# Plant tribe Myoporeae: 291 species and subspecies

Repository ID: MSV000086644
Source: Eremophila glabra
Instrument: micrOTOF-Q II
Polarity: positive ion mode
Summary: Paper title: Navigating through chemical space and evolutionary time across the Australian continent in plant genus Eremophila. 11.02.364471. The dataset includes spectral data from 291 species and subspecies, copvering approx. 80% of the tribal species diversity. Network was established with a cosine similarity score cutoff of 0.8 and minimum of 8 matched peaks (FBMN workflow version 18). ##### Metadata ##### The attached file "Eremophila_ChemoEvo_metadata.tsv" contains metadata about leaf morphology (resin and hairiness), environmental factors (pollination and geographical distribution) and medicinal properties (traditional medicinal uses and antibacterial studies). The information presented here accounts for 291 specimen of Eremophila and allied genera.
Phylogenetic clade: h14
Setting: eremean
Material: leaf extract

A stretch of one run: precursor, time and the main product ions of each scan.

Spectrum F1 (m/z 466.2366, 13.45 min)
95.086|100, 205.087|54, 247.098|47, 313.148|12, 299.131|11, 271.133|9, 161.094|9, 248.100|8, 203.108|8, 96.088|8

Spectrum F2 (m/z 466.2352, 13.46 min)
95.086|100, 205.088|53, 247.096|53, 313.180|23, 161.096|12, 248.099|9, 271.132|9, 299.130|9, 253.122|8, 96.089|8

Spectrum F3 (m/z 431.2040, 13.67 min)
81.070|100, 231.102|93, 189.090|66, 161.097|40, 311.161|38, 255.173|36, 283.168|31, 353.170|20, 229.124|17, 205.093|16

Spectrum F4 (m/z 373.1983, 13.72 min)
257.117|100, 239.107|60, 299.129|38, 258.121|22, 171.081|21, 240.110|11, 295.168|10, 243.106|9, 300.134|7, 355.191|6

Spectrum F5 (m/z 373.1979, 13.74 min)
257.118|100, 239.107|67, 299.129|35, 171.082|23, 258.122|18, 295.171|13, 240.111|11, 215.070|11, 213.128|10, 300.129|9

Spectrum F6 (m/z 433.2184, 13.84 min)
257.117|100, 95.087|81, 205.088|69, 299.133|57, 295.174|32, 215.073|25, 239.114|17, 355.188|15, 245.116|15, 313.176|14

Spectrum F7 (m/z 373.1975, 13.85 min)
257.117|100, 239.106|59, 299.128|48, 171.082|20, 258.122|13, 240.110|12, 300.132|10, 295.167|8, 243.104|8, 229.087|7

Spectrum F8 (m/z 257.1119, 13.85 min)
171.081|100, 239.107|75, 215.069|60, 183.117|27, 211.113|26, 211.074|25, 197.061|20, 157.068|19, 168.095|18, 169.069|16

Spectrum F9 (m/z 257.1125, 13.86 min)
171.081|100, 239.107|96, 215.070|41, 197.061|30, 211.079|26, 183.118|26, 211.117|18, 240.111|17, 155.086|14, 201.061|14

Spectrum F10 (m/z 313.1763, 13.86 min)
215.071|100, 95.086|52, 161.096|50, 205.088|46, 171.081|40, 187.074|35, 257.118|16, 145.065|16, 216.075|16, 231.103|16

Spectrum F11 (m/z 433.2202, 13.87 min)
257.118|100, 95.085|94, 205.086|80, 299.130|52, 239.106|30, 215.075|24, 171.082|19, 295.174|18, 258.121|17, 313.179|17

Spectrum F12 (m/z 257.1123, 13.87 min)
171.080|100, 239.108|88, 215.068|61, 183.112|26, 197.058|23, 157.063|22, 240.111|20, 211.110|18, 211.075|15, 185.093|15

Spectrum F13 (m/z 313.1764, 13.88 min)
215.071|100, 95.085|54, 205.087|45, 171.081|39, 161.098|32, 187.075|24, 231.104|17, 216.076|14, 239.103|12, 243.104|11

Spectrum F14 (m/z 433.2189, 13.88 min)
257.117|100, 95.086|96, 205.086|78, 299.128|61, 215.068|32, 239.104|29, 295.169|25, 231.104|17, 171.081|16, 300.128|16

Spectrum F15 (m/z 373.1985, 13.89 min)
257.118|100, 239.107|65, 299.128|43, 171.081|21, 258.121|18, 240.111|11, 300.133|10, 243.100|9, 295.168|8, 215.072|8

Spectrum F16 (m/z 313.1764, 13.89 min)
215.071|100, 95.085|45, 205.087|38, 161.096|32, 171.081|21, 231.101|15, 216.073|15, 187.074|13, 206.086|10, 257.116|10

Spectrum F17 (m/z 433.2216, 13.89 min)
95.086|100, 257.118|98, 205.086|84, 299.130|65, 215.073|41, 239.107|32, 295.170|26, 258.121|23, 313.185|17, 231.102|17

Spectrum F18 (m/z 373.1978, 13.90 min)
257.117|100, 239.107|60, 299.129|44, 171.080|20, 258.122|15, 240.112|10, 243.102|10, 300.133|8, 215.070|7, 213.128|7

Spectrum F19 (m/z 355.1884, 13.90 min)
295.168|100, 253.125|33, 239.105|29, 225.128|23, 296.171|20, 211.112|18, 267.170|16, 277.158|12, 355.186|11, 83.048|11

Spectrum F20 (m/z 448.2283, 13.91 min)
285.112|100, 95.086|99, 257.117|86, 205.088|63, 299.129|54, 371.186|46, 353.173|39, 286.114|30, 215.075|25, 295.171|22

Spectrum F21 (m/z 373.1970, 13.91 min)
257.118|100, 239.107|67, 299.128|44, 171.081|21, 258.121|18, 240.109|12, 243.102|11, 300.132|10, 285.110|9, 215.072|8

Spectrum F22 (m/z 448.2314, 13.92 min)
285.111|100, 257.120|79, 205.089|74, 95.086|74, 299.126|63, 353.175|47, 371.185|36, 311.162|29, 313.181|23, 243.100|20

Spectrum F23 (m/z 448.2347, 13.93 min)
285.112|100, 257.117|99, 95.086|83, 205.088|69, 299.130|46, 353.177|38, 371.185|35, 215.072|26, 313.181|20, 311.163|19

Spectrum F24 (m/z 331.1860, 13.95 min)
257.118|100, 109.101|24, 258.125|24, 313.180|12, 229.087|12, 243.101|9, 239.102|9, 171.083|8, 205.084|8, 159.081|8

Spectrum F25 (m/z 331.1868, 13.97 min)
257.118|100, 258.124|21, 109.102|17, 239.111|9, 313.177|7, 171.081|6, 275.126|6, 259.122|5, 205.086|4, 229.109|3

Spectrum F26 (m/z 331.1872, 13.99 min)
257.119|100, 258.122|15, 109.101|12, 239.107|7, 313.183|6, 275.126|5, 171.083|4, 211.107|4, 67.057|4, 229.096|4

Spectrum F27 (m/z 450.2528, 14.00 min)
355.193|100, 285.113|56, 373.202|55, 95.085|48, 313.180|42, 257.118|38, 205.085|36, 415.219|30, 231.101|20, 299.130|18

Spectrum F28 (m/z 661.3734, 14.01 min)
257.117|100, 331.189|42, 275.128|36, 313.180|21, 258.122|17, 332.198|11, 239.144|5, 451.262|5

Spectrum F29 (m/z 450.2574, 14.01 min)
355.191|100, 373.203|50, 285.111|50, 95.086|41, 313.181|39, 415.211|39, 205.086|33, 356.193|33, 257.117|31, 286.111|19

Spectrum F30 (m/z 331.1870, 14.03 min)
257.118|100, 109.101|60, 258.122|16, 313.180|15, 205.085|11, 67.054|9, 229.088|7, 239.110|7, 211.109|6, 171.081|6

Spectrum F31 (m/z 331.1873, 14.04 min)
109.101|100, 257.117|99, 205.086|20, 67.054|16, 258.122|16, 313.180|13, 110.106|11, 243.106|11, 229.089|10, 187.078|9

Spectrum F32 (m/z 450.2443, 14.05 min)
95.086|100, 257.117|88, 205.085|86, 299.131|54, 355.193|50, 215.071|32, 373.197|24, 295.171|23, 313.177|20, 285.114|20

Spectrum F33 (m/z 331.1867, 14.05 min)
109.102|100, 257.118|71, 205.085|27, 313.178|23, 258.120|18, 187.073|14, 229.087|13, 331.189|11, 67.055|11, 239.113|10

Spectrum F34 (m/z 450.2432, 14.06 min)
257.119|100, 95.086|91, 205.087|83, 299.128|47, 215.073|29, 355.189|28, 295.171|27, 239.106|22, 313.179|19, 171.077|17

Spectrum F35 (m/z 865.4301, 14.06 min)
313.181|100, 299.128|81, 373.203|74, 257.118|74, 355.189|48, 95.086|47, 317.138|34, 205.087|25, 374.204|22, 314.184|21

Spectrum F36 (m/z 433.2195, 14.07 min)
95.086|100, 257.119|77, 205.086|63, 299.128|54, 215.071|28, 239.108|27, 295.169|26, 258.120|21, 313.180|19, 231.103|14

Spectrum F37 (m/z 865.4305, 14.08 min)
313.181|100, 373.202|81, 299.129|80, 257.119|68, 355.190|47, 95.086|44, 317.139|27, 231.101|25, 205.088|25, 374.204|19

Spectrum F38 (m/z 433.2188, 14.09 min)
95.085|100, 257.118|84, 205.088|67, 299.128|60, 215.071|34, 239.109|27, 295.170|26, 171.081|18, 258.121|17, 313.178|16

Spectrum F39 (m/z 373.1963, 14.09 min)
257.118|100, 239.108|76, 299.127|56, 171.081|19, 258.119|18, 295.169|11, 240.112|11, 300.132|9, 215.066|8, 213.126|8

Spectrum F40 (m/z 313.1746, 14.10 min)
215.071|100, 95.086|57, 205.090|50, 171.081|43, 161.094|27, 257.118|20, 216.073|18, 187.077|16, 187.104|14, 67.054|13

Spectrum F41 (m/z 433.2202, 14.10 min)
95.085|100, 257.118|95, 205.086|78, 299.129|59, 239.108|29, 215.071|29, 295.168|27, 258.119|16, 96.089|16, 171.084|15

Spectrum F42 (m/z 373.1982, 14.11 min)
257.118|100, 239.107|77, 299.128|54, 171.081|24, 258.120|21, 240.110|13, 300.130|10, 295.172|10, 213.128|7, 215.077|6

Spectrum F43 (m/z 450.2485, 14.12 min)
95.086|100, 257.116|86, 205.087|75, 299.128|62, 215.072|28, 239.110|27, 295.174|26, 313.179|23, 355.188|20, 231.101|18

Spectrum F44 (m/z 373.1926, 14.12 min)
257.117|100, 239.107|67, 299.130|42, 171.080|22, 258.122|12, 295.164|11, 240.112|9, 215.071|7, 300.135|6, 317.143|6

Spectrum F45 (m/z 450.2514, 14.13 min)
95.086|100, 257.118|82, 205.087|73, 299.127|51, 215.071|30, 295.167|24, 258.125|21, 355.190|17, 239.111|16, 313.185|15

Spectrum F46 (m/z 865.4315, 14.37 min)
415.211|100, 433.221|85, 434.225|27, 416.212|23, 313.177|23, 355.186|21, 295.168|10, 373.198|9, 356.196|7, 374.202|5

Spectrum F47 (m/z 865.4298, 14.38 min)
415.212|100, 433.220|97, 434.227|27, 416.217|24, 313.182|21, 355.190|20, 295.170|17, 109.101|7, 373.204|7, 417.220|5

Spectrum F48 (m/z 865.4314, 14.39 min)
415.211|100, 433.222|84, 416.215|23, 355.190|22, 434.226|22, 295.168|19, 313.179|17, 373.202|8, 109.101|7, 356.196|7

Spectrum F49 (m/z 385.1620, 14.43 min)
325.145|100, 297.151|39, 95.085|23, 215.069|22, 326.150|22, 241.054|19, 279.135|18, 251.148|15, 343.160|13, 213.091|13

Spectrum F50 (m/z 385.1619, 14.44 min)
325.145|100, 297.149|40, 215.073|26, 326.146|21, 95.087|19, 251.142|18, 343.153|16, 243.070|15, 279.146|11, 213.086|10

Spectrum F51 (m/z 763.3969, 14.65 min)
373.198|100, 355.193|53, 257.114|32, 374.203|26, 299.127|24, 391.218|22, 295.175|15, 313.179|15, 300.134|11, 317.129|9

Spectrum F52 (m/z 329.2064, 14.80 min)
269.191|100, 175.112|86, 227.107|44, 213.130|28, 270.193|25, 173.097|24, 171.080|19, 297.185|17, 176.115|17, 228.111|10

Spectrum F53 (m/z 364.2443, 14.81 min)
175.112|100, 227.106|72, 297.187|59, 269.188|55, 173.096|37, 213.129|36, 228.112|26, 171.080|24, 298.191|22, 215.111|20

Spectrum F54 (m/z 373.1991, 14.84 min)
257.117|100, 239.110|48, 299.127|36, 171.081|21, 258.126|16, 295.169|14, 211.107|10, 240.108|9, 297.190|8, 229.090|8

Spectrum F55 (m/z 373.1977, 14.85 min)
257.118|100, 239.108|80, 299.130|46, 258.121|36, 171.081|29, 300.124|17, 240.110|17, 313.184|11, 229.081|10, 227.103|9

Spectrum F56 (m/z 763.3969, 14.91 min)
373.199|100, 257.118|33, 374.209|29, 355.196|24, 299.129|24, 356.194|18, 313.181|15, 745.385|14, 391.211|12, 392.209|10

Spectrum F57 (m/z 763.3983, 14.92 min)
373.201|100, 299.131|31, 374.205|28, 257.118|28, 355.194|22, 313.180|18, 391.210|15, 300.131|10, 317.134|9, 356.187|7

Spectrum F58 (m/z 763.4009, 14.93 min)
373.201|100, 257.119|54, 355.191|41, 299.124|35, 374.211|27, 391.214|13, 331.185|12, 300.122|11, 375.219|10, 313.185|9

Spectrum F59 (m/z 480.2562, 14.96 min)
261.114|100, 353.176|72, 385.202|68, 315.196|46, 283.171|41, 403.209|41, 325.177|36, 219.103|33, 371.192|32, 247.095|24

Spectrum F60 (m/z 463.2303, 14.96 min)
219.101|100, 261.114|74, 283.171|68, 371.185|56, 353.178|54, 315.196|53, 205.089|46, 385.208|46, 343.192|42, 325.177|37

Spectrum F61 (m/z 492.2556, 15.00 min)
95.086|100, 247.099|46, 205.087|43, 313.183|15, 161.093|15, 300.126|11, 299.130|11, 248.099|11, 67.055|10, 96.089|10

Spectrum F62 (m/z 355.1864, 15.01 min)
205.086|100, 95.085|79, 161.096|50, 187.076|22, 215.071|19, 295.174|15, 171.081|12, 206.090|11, 239.106|11, 247.098|10

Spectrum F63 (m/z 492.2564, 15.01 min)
95.085|100, 247.098|46, 205.086|41, 313.181|13, 161.096|12, 299.131|10, 295.172|9, 248.101|8, 203.102|8, 206.088|7

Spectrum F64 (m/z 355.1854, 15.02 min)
205.086|100, 95.085|51, 161.097|36, 206.090|18, 215.073|17, 187.075|15, 295.170|12, 247.102|10, 67.054|9, 171.080|9

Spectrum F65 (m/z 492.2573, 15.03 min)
95.086|100, 247.097|52, 205.086|44, 313.181|13, 299.129|12, 295.168|8, 257.116|7, 96.088|7, 355.193|7, 248.100|6

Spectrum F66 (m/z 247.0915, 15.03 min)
161.097|100, 187.077|66, 205.086|35, 188.078|20, 133.065|19, 146.079|16, 107.048|15, 159.078|12, 131.085|9, 206.090|8

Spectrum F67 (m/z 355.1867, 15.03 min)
205.086|100, 95.086|48, 161.096|40, 215.072|16, 187.076|12, 206.091|11, 171.083|9, 295.173|8, 247.096|7, 257.117|6

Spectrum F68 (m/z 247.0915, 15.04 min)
161.097|100, 187.075|88, 205.087|33, 133.066|18, 107.051|17, 162.100|15, 159.081|15, 146.075|12, 91.056|11, 133.097|10

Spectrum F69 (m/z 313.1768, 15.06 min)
215.071|100, 171.081|33, 95.087|12, 197.058|7, 216.114|7, 216.073|7, 218.082|7, 109.109|6, 270.194|6, 185.096|6

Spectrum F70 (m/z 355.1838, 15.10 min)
205.087|100, 95.086|47, 161.096|43, 215.069|17, 187.078|16, 206.093|14, 247.098|9, 67.053|9, 171.080|7, 295.173|7

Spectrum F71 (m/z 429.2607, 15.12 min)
257.118|100, 239.107|38, 355.199|13, 171.079|11, 258.124|10, 295.168|8, 313.192|7, 213.130|7, 215.071|6, 411.255|6

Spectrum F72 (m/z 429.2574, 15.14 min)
257.118|100, 239.105|33, 258.122|15, 355.186|13, 295.170|13, 313.176|12, 215.069|10, 240.106|9, 239.152|9, 231.095|9

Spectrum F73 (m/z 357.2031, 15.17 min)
297.184|100, 298.190|26, 215.105|22, 227.142|22, 243.140|21, 251.137|20, 255.142|19, 205.086|18, 269.186|17, 279.181|16

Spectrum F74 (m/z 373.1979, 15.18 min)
299.132|100, 257.117|54, 300.133|23, 239.105|19, 258.124|12, 295.168|11, 171.082|10, 313.209|10, 213.137|9, 243.138|7

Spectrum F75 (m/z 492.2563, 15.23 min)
95.086|100, 247.097|50, 205.085|45, 299.129|17, 313.179|16, 295.169|13, 355.187|12, 229.086|8, 161.097|7, 248.105|7

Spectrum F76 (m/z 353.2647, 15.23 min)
205.086|100, 95.086|52, 161.095|39, 81.071|15, 93.070|15, 215.073|14, 187.075|14, 295.169|13, 109.101|12, 67.056|11

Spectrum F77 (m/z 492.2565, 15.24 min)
95.086|100, 247.097|47, 205.086|47, 299.131|22, 295.172|14, 313.185|13, 248.105|11, 161.100|8, 355.193|8, 257.113|7

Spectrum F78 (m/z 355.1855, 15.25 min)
205.087|100, 95.087|68, 161.096|50, 215.071|16, 187.073|15, 206.091|12, 247.096|10, 67.055|8, 295.173|7, 245.113|7

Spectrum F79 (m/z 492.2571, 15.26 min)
95.086|100, 205.086|53, 247.099|49, 299.127|20, 313.186|16, 295.171|16, 355.188|10, 161.096|9, 109.102|7, 206.091|6

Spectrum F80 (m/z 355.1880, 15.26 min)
205.086|100, 95.086|55, 161.096|37, 187.076|16, 215.070|14, 206.088|13, 247.094|8, 295.172|6, 171.079|6, 191.074|5

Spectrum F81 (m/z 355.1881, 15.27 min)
205.087|100, 95.086|60, 161.098|32, 215.069|19, 206.090|17, 187.077|10, 247.098|9, 171.082|8, 295.169|6, 67.056|6

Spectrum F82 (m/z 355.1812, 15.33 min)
205.086|100, 95.085|53, 161.097|32, 206.089|23, 187.076|22, 295.169|20, 215.070|19, 159.081|15, 67.052|14, 109.100|14

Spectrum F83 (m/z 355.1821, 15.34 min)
205.085|100, 95.086|57, 161.098|32, 187.077|25, 295.171|24, 215.073|21, 243.097|15, 247.093|14, 159.085|11, 206.089|11

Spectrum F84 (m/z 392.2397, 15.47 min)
297.187|100, 227.146|41, 205.088|40, 241.123|35, 298.187|26, 315.196|23, 215.109|22, 228.146|18, 243.139|17, 191.068|15

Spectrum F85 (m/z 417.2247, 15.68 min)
297.187|100, 298.188|22, 227.109|16, 189.089|9, 279.191|8, 95.084|8, 69.068|7, 228.109|7, 187.075|7, 205.085|7

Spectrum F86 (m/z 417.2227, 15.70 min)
297.184|100, 227.107|27, 298.193|16, 279.173|12, 211.124|9, 228.109|8, 241.118|8, 95.089|7, 229.117|6, 83.085|6

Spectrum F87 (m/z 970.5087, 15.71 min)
494.275|100, 477.245|61, 459.241|30, 495.270|27, 478.254|18, 460.245|12, 496.282|6

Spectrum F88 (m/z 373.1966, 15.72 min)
257.117|100, 239.110|58, 299.130|36, 205.083|22, 258.123|20, 227.137|19, 171.080|18, 213.128|18, 241.127|16, 297.186|14

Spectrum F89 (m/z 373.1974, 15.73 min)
257.118|100, 239.107|74, 299.129|47, 171.081|19, 258.122|15, 300.130|12, 213.125|12, 313.174|10, 227.139|10, 215.072|10

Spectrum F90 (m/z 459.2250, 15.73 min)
297.187|100, 205.087|95, 95.086|75, 257.117|57, 299.129|40, 298.188|33, 231.102|28, 227.146|26, 357.202|24, 241.126|23

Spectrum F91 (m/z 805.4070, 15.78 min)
355.189|100, 787.402|80, 373.208|74, 95.084|64, 313.183|46, 788.408|46, 374.206|36, 205.081|35, 787.492|34, 247.095|33

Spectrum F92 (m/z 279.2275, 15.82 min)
81.071|100, 67.054|82, 95.086|74, 79.053|20, 93.071|15, 109.106|14, 83.085|14, 173.137|10, 123.116|10, 137.131|7

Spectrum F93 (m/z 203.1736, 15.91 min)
105.070|100, 147.119|68, 91.054|55, 119.087|42, 133.102|37, 81.071|27, 93.069|23, 109.100|21, 107.086|19, 95.085|19

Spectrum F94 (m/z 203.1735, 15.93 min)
105.070|100, 147.117|62, 119.086|59, 91.055|43, 133.102|42, 95.086|28, 81.069|26, 79.054|19, 93.069|18, 109.101|17

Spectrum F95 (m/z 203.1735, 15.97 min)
105.070|100, 147.117|48, 119.086|46, 91.055|41, 133.101|32, 95.086|25, 81.069|23, 93.070|19, 109.100|17, 161.133|15

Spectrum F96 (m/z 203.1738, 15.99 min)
105.070|100, 147.116|54, 119.085|44, 91.055|41, 133.102|39, 81.070|25, 95.086|22, 93.070|18, 107.086|16, 79.055|16

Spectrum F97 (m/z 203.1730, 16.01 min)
105.070|100, 147.118|60, 119.085|57, 91.054|51, 133.101|46, 81.070|28, 95.086|26, 93.070|19, 109.101|19, 67.055|19

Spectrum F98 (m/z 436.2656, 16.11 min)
177.093|100, 299.199|50, 123.118|20, 281.193|19, 191.108|18, 229.122|18, 137.058|12, 109.101|12, 95.088|12, 300.202|12

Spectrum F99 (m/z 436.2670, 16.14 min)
177.091|100, 299.203|44, 189.090|25, 191.107|23, 229.119|22, 281.190|21, 109.101|17, 95.085|16, 359.221|16, 300.202|15

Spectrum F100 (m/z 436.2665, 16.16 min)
177.092|100, 299.199|71, 189.091|32, 281.193|32, 341.210|27, 359.226|25, 175.076|20, 109.101|19, 300.210|18, 178.094|18

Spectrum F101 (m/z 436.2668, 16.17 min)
177.092|100, 299.205|59, 109.100|33, 281.191|30, 189.093|22, 359.230|20, 229.119|20, 341.211|18, 178.096|18, 191.109|17

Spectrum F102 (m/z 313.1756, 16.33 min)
109.101|100, 67.055|17, 205.090|15, 229.092|12, 243.099|12, 81.071|10, 201.093|10, 187.072|9, 175.073|9, 213.128|8

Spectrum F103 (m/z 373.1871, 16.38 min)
109.102|100, 205.086|28, 313.181|25, 229.089|8, 110.105|7, 67.055|6, 314.183|5, 187.075|4, 81.070|4, 217.087|4

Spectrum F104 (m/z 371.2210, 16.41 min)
109.101|100, 313.180|38, 205.086|37, 257.115|13, 67.054|13, 229.090|10, 243.102|8, 110.102|8, 239.108|5, 217.085|4

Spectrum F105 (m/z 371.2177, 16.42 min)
109.101|100, 205.085|28, 313.182|26, 229.085|12, 257.115|12, 239.104|9, 185.094|6, 81.068|5, 203.069|5, 241.119|5

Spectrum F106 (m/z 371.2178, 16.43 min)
109.101|100, 205.086|41, 313.183|28, 257.115|19, 239.107|12, 171.077|11, 185.096|11, 187.071|10, 299.130|10, 67.055|10

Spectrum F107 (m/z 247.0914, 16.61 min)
161.097|100, 187.078|55, 205.086|36, 162.102|21, 107.051|20, 146.072|18, 133.066|17, 91.053|12, 143.084|11, 171.098|8

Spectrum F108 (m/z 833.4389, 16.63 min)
357.205|100, 247.097|59, 358.209|23, 399.216|21, 417.227|17, 313.215|14, 315.196|12, 271.205|11, 339.195|10, 248.100|8

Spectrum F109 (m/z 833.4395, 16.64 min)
357.206|100, 247.097|60, 358.209|22, 399.215|22, 417.227|19, 313.216|12, 315.195|12, 339.194|11, 271.205|10, 248.101|9

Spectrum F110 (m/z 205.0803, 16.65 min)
187.077|100, 91.055|95, 146.072|73, 133.064|64, 159.079|61, 107.049|59, 105.070|54, 161.098|47, 128.064|47, 132.058|45

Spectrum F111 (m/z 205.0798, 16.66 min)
187.076|100, 107.049|72, 105.071|69, 133.065|65, 91.054|65, 146.073|61, 161.095|60, 132.058|58, 128.063|53, 159.083|46

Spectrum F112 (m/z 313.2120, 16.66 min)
161.096|100, 271.206|35, 205.088|16, 147.080|14, 162.100|10, 191.068|9, 215.144|8, 133.068|6, 159.081|6, 187.080|5

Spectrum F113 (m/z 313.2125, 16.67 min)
161.098|100, 271.206|27, 147.080|26, 205.087|18, 215.142|14, 162.100|13, 272.204|7, 148.085|7, 187.109|7, 159.079|7

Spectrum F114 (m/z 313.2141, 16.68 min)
161.096|100, 271.205|26, 147.082|26, 205.087|21, 215.143|11, 162.098|9, 109.102|8, 272.207|8, 69.068|7, 191.068|6

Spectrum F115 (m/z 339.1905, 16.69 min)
297.187|100, 339.192|51, 227.106|38, 279.171|28, 298.187|24, 213.126|17, 269.184|17, 280.174|13, 161.095|12, 229.132|11

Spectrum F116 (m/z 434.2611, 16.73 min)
297.185|100, 205.086|77, 298.189|26, 161.096|25, 357.209|19, 227.142|18, 247.096|18, 315.194|17, 191.071|14, 339.198|13

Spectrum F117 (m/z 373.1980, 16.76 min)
109.101|100, 205.086|34, 313.181|25, 243.100|18, 239.108|13, 110.106|12, 295.174|11, 257.124|11, 258.118|9, 171.080|9

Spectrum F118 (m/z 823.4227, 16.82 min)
355.190|100, 95.086|84, 373.203|77, 391.213|49, 247.099|48, 313.182|37, 331.192|18, 299.129|16, 807.425|14, 314.182|14
